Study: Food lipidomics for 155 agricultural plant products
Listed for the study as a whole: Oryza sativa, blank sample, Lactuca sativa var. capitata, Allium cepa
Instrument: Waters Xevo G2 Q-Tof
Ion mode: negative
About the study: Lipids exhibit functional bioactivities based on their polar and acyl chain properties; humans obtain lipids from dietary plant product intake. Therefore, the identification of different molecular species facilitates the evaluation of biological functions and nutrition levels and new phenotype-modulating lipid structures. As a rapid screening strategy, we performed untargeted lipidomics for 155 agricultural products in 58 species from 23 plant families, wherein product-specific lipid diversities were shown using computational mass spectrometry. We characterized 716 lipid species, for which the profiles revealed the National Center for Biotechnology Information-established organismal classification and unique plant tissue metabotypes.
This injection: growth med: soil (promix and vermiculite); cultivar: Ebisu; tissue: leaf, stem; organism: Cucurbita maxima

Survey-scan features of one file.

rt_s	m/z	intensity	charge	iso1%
636	219.846	2.6e2	-	-
636	767.401	2.3e2	-	-
636	693.455	6.5e2	-	-
636	148.050	3.7e2	-	-
636	199.805	3.2e2	-	-
637	937.534	4.1e2	-	-
637	146.965	2.6e2	-	-
637	318.718	2.1e2	-	-
637	182.837	2.6e2	-	-
637	123.058	2.5e2	-	-
638	144.885	3.1e2	-	-
639	100.934	4.7e2	-	-
639	148.052	2.4e2	-	-
639	158.974	3.4e2	-	-
639	953.519	2.3e2	-	-
640	697.468	4.1e2	-	-
640	320.715	6.7e2	-	-
640	699.484	5.4e2	-	-
640	696.473	4.2e2	-	-
640	124.053	3.1e2	-	-
640	322.716	4.5e2	-	-
640	951.523	3.9e2	-	-
641	754.435	2.5e2	-	-
641	694.455	3.5e2	-	-
642	219.846	5.8e2	-	-
642	195.811	5.0e2	-	-
642	148.054	3.3e2	-	-
642	672.472	4.7e2	-	-
642	144.881	3.9e2	-	-
642	692.447	2.6e2	-	-
642	697.478	5.4e2	-	-
642	195.808	2.8e2	-	-
642	157.932	2.2e2	-	-
643	197.809	6.9e2	-	-
643	939.550	2.9e2	-	-
643	182.836	2.5e2	-	-
643	106.044	3.5e2	-	-
643	694.446	2.8e2	-	-
643	485.285	2.2e2	-	-
643	952.514	3.2e2	-	-
644	107.024	3.5e2	-	-
644	696.470	3.4e2	-	-
644	699.508	2.0e2	-	-
644	691.432	6.6e2	-	-
644	106.040	2.1e2	-	-
644	187.945	3.2e2	-	-
644	938.528	3.1e2	-	-
644	142.882	4.8e2	-	-
644	767.435	3.8e2	-	-
646	187.940	2.1e2	-	-
646	199.806	2.2e2	-	-
647	697.478	4.8e2	-	-
647	673.472	2.8e2	-	-
647	106.044	3.8e2	-	-
648	951.516	2.9e2	-	-
648	670.459	8.2e2	-	-
649	136.048	3.1e2	-	-
649	320.715	5.3e2	-	-
649	150.067	2.4e2	-	-
649	939.527	2.4e2	-	-
650	146.968	2.5e2	-	-
650	697.481	4.2e2	-	-
650	694.458	3.4e2	-	-
650	951.507	3.3e2	-	-
650	187.945	2.8e2	-	-
651	100.935	4.1e2	-	-
651	754.433	4.1e2	-	-
651	696.474	4.2e2	-	-
651	158.977	3.6e2	-	-
651	727.405	2.0e2	-	-
651	485.284	4.7e2	-	-
651	309.072	2.0e2	-	-
652	322.720	6.1e2	-	-
652	187.939	4.7e2	-	-
652	157.931	3.2e2	-	-
652	672.466	3.6e2	-	-
652	699.491	3.9e2	-	-
653	144.881	4.5e2	-	-
653	123.055	2.3e2	-	-
653	695.460	5.5e2	-	-
653	158.975	4.9e2	-	-
653	139.006	2.6e2	-	-
653	197.808	6.5e2	-	-
653	485.276	2.9e2	-	-
653	219.844	2.2e2	-	-
654	692.439	3.8e2	-	-
654	732.445	2.7e2	-	-
654	106.039	4.0e2	-	-
654	672.468	4.0e2	-	-
654	150.066	2.6e2	-	-
654	226.898	2.5e2	-	-
655	109.036	7.5e2	-	-
655	195.816	2.1e2	-	-
655	322.707	3.1e2	-	-
655	199.806	2.9e2	-	-
656	127.049	3.8e2	-	-
656	148.053	2.7e2	-	-
656	755.429	2.3e2	-	-
656	694.459	3.2e2	-	-
657	219.843	2.5e2	-	-
657	692.424	2.4e2	-	-
657	673.475	2.6e2	-	-
657	162.841	2.5e2	-	-
657	226.895	2.6e2	-	-
657	221.848	4.7e2	-	-
658	697.484	6.0e2	-	-
658	144.881	4.8e2	-	-
658	485.283	4.8e2	1	16
658	127.051	2.2e2	-	-
658	320.716	3.7e2	-	-
658	953.526	4.3e2	-	-
659	139.010	2.8e2	-	-
659	158.977	4.2e2	-	-
659	195.811	3.2e2	-	-
659	124.049	2.3e2	-	-
660	697.475	3.6e2	-	-
660	691.444	7.4e2	1	33
660	182.839	3.1e2	-	-
661	219.845	4.9e2	-	-
661	197.808	6.6e2	-	-
661	695.469	5.1e2	-	-
661	134.036	3.2e2	-	-
661	737.431	2.6e2	-	-
662	100.933	3.4e2	-	-
662	694.443	3.0e2	-	-
662	130.040	3.7e2	-	-
662	692.430	3.1e2	-	-
663	377.269	3.7e2	-	-
663	106.043	3.5e2	-	-
663	322.715	5.3e2	-	-
663	791.417	3.0e2	-	-
663	182.836	2.2e2	-	-
664	146.879	3.0e2	-	-
664	219.850	2.7e2	-	-
664	226.895	2.0e2	-	-
664	158.974	4.8e2	-	-
664	320.716	4.5e2	-	-
664	695.459	4.4e2	-	-
664	754.421	3.7e2	-	-
664	937.520	5.4e2	-	-
664	142.881	4.4e2	-	-
664	951.514	4.1e2	1	52
664	195.809	3.2e2	-	-
664	755.441	2.8e2	-	-
665	146.964	3.4e2	-	-
665	261.892	2.2e2	-	-
665	691.434	7.2e2	-	-
665	110.042	2.8e2	-	-
665	697.494	2.2e2	-	-
666	673.482	4.0e2	-	-
666	197.807	3.6e2	-	-
666	106.041	2.3e2	-	-
666	672.462	3.8e2	-	-
666	696.463	2.3e2	-	-
666	938.540	3.8e2	-	-
667	698.481	2.7e2	-	-
667	144.882	4.4e2	-	-
667	219.846	2.6e2	-	-
667	951.517	2.4e2	-	-
667	937.536	3.7e2	-	-
667	142.884	2.6e2	-	-
668	727.410	4.2e2	-	-
668	187.945	2.1e2	-	-
668	130.040	2.1e2	-	-
668	322.719	3.5e2	-	-
668	672.462	3.2e2	-	-
668	693.455	7.0e2	-	-
668	144.879	5.3e2	-	-
668	195.811	4.9e2	-	-
669	197.806	4.3e2	-	-
669	755.445	4.1e2	-	-
669	485.286	2.8e2	-	-
669	158.975	5.0e2	-	-
669	123.056	2.7e2	-	-
669	697.486	2.6e2	-	-
669	696.474	2.2e2	-	-
669	134.034	2.5e2	-	-
670	224.901	2.1e2	-	-
671	732.439	3.0e2	-	-
671	221.847	2.4e2	-	-
671	100.931	2.3e2	-	-
671	123.053	2.4e2	-	-
672	124.052	2.3e2	-	-
672	939.525	3.6e2	-	-
672	187.941	3.4e2	-	-
672	695.471	4.6e2	-	-
673	324.720	3.4e2	-	-
673	938.537	3.0e2	-	-
673	148.051	2.5e2	-	-
673	951.515	2.4e2	-	-
673	100.933	6.6e2	-	-
673	672.467	5.2e2	-	-
673	737.437	2.5e2	-	-
673	691.432	6.9e2	-	-
673	142.880	2.3e2	-	-
673	127.050	3.0e2	-	-
674	199.803	2.3e2	-	-
674	937.527	3.0e2	-	-
674	134.035	2.8e2	-	-
674	696.463	2.5e2	-	-
